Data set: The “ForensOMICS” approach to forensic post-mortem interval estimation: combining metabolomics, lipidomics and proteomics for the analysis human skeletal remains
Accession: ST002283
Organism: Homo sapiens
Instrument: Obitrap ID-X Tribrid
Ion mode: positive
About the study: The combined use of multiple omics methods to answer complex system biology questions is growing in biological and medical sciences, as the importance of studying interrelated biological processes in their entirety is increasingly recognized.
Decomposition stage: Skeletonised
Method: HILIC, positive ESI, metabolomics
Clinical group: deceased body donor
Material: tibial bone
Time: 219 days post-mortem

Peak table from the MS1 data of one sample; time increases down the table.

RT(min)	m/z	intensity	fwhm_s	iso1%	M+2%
4.06	600.4299	4.2e4	6	-	-
4.06	968.1640	4.0e4	5	-	-
4.06	924.6384	3.9e4	13	-	-
4.06	280.0893	3.8e4	3	-	-
4.07	491.3729	2.2e5	112	69	-
4.07	712.5060	1.9e5	14	-	-
4.07	734.5192	1.6e5	44	-	-
4.07	534.0508	1.4e5	12	53	-
4.07	528.4046	1.3e5	13	-	-
4.07	596.5079	1.3e5	16	37	-
4.07	920.6846	1.1e5	30	-	-
4.07	563.7357	1.1e5	8	-	-
4.07	293.2426	9.7e4	9	-	-
4.07	797.9966	9.5e4	16	-	-
4.07	572.9313	8.2e4	4	-	-
4.07	464.4299	7.3e4	44	-	-
4.07	468.3883	6.7e4	54	-	-
4.07	153.1130	5.7e4	4	-	-
4.07	625.7263	5.5e4	5	-	-
4.07	258.1691	5.3e4	5	-	-
4.07	151.0861	3.8e4	6	-	-
4.07	217.1540	3.6e4	3	-	-
4.08	578.0767	2.5e5	9	-	-
4.08	548.7262	2.0e5	38	-	-
4.08	879.6087	1.9e5	8	-	-
4.08	173.4600	1.8e5	2	-	-
4.08	592.4178	1.7e5	45	-	-
4.08	788.6065	1.6e5	13	-	-
4.08	483.8771	1.5e5	7	37	-
4.08	749.0358	1.2e5	8	-	-
4.08	568.7328	1.1e5	11	-	-
4.08	583.4084	1.0e5	9	91	-
4.08	668.9815	9.0e4	8	-	-
4.08	453.7844	8.9e4	5	-	-
4.08	865.5924	8.5e4	5	43	-
4.08	729.5893	8.2e4	22	-	-
4.08	598.0836	7.3e4	11	-	-
4.08	622.3942	7.1e4	11	-	-
4.08	158.0241	7.0e4	5	-	-
4.08	602.9419	6.9e4	7	-	-
4.08	139.0861	6.6e4	5	-	-
4.08	888.1094	6.3e4	8	-	-
4.08	379.2486	6.0e4	6	-	-
4.08	144.1378	5.3e4	6	-	-
4.08	205.0964	5.1e4	8	-	-
4.08	737.5446	4.9e4	5	-	-
4.08	697.4388	4.8e4	9	-	-
4.08	657.5317	4.8e4	6	-	-
4.08	641.7756	4.5e4	6	-	-
4.08	584.4716	4.4e4	18	-	-
4.08	182.1282	4.3e4	6	-	-
4.08	608.0971	4.0e4	10	-	-
4.08	656.3986	3.9e4	5	-	-
4.08	710.4919	3.6e4	5	-	-
4.09	101.0593	6.8e4	3	-	-
4.10	198.1594	5.1e4	9	-	-
4.11	567.6938	8.2e4	12	-	-
4.11	550.9188	7.0e4	6	-	-
4.11	556.4399	6.5e4	10	-	-
4.11	887.6061	5.9e4	11	-	-
4.11	702.4991	4.9e4	8	-	-
4.11	161.1046	4.6e4	4	-	-
4.11	641.5372	4.4e4	43	-	-
4.11	153.0629	4.4e4	4	-	-
4.11	246.1076	4.2e4	4	-	-
4.11	221.1277	3.9e4	37	-	-
4.12	731.4562	2.0e5	11	-	-
4.12	533.7162	1.9e5	9	-	-
4.12	687.9316	1.8e5	13	-	-
4.12	493.9833	1.4e5	6	-	-
4.12	771.0490	1.3e5	13	-	-
4.12	580.4279	1.3e5	39	-	-
4.12	817.6413	1.1e5	11	-	-
4.12	508.9927	1.1e5	4	-	-
4.12	621.7683	1.0e5	11	-	-
4.12	842.0224	9.6e4	6	-	-
4.12	636.4440	9.4e4	9	94	-
4.12	568.4766	9.3e4	9	-	-
4.12	597.0448	8.8e4	9	-	-
4.12	877.6622	7.8e4	26	-	-
4.12	114.0545	7.6e4	5	-	-
4.12	804.4866	6.9e4	10	-	-
4.12	902.6251	6.6e4	11	-	-
4.12	437.2348	6.3e4	11	-	-
4.12	640.4010	6.2e4	12	-	-
4.12	153.1017	5.6e4	8	-	-
4.12	600.4659	5.6e4	7	-	-
4.12	600.3809	5.3e4	5	-	-
4.12	994.7482	4.7e4	5	-	-
4.12	305.3023	4.7e4	29	-	-
4.12	268.0896	4.4e4	5	-	-
4.12	375.3465	3.8e4	19	-	-
4.13	109.0756	1.3e5	6	-	-
4.13	665.7944	4.8e4	25	-	-
4.15	836.5857	1.5e5	8	-	-
4.15	800.0565	1.4e5	19	-	-
4.15	155.1174	1.3e5	6	-	-
4.15	179.1172	1.2e5	6	-	-
4.15	173.4626	1.1e5	3	-	-
4.15	165.1017	9.9e4	5	-	-
